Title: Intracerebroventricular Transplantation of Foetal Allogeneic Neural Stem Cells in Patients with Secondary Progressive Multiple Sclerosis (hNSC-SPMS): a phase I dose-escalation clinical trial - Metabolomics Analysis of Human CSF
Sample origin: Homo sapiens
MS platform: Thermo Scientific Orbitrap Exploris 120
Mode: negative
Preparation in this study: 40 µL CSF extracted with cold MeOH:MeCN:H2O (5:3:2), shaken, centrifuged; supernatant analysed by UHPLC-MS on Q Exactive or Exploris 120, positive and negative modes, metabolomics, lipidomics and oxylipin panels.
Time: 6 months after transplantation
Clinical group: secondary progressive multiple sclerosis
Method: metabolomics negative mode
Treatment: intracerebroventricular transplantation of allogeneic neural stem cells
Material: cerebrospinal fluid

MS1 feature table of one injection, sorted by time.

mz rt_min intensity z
405.2678 2.08 1.2e5 -
793.5346 2.08 1.0e5 -
191.1078 2.08 9.5e4 -
167.1078 2.08 8.0e4 -
93.0014 2.08 7.0e4 -
362.0620 2.08 5.3e5 1
316.0620 2.08 4.6e5 -
343.0524 2.08 4.2e5 -
454.2743 2.08 2.4e5 -
319.0515 2.08 1.6e5 -
305.1758 2.08 1.6e5 -
283.1916 2.08 1.6e5 -
215.0515 2.08 1.5e5 -
125.8990 2.08 1.5e5 -
318.0589 2.08 1.2e5 -
68.9958 2.08 1.1e5 -
895.1549 2.08 9.6e4 -
669.1751 2.08 9.2e4 -
171.1391 2.08 8.9e4 -
253.1444 2.08 7.4e4 -
213.1496 2.09 9.3e5 1
301.0057 2.09 9.2e5 -
271.1916 2.09 4.0e5 -
363.0602 2.09 3.4e5 -
810.5291 2.09 1.9e5 1
421.0299 2.09 1.6e5 -
241.1810 2.09 1.3e5 -
155.1078 2.09 1.3e5 -
282.9951 2.09 1.1e5 -
381.1954 2.09 1.0e5 -
412.1708 2.09 9.7e4 -
219.1027 2.09 9.5e4 -
815.5643 2.09 9.0e4 -
806.1955 2.09 8.8e4 -
248.0799 2.09 7.8e4 -
375.0787 2.09 3.0e5 -
293.1759 2.09 2.6e5 -
313.0422 2.09 2.1e5 -
132.9002 2.09 9.1e4 -
89.9411 2.09 7.4e4 -
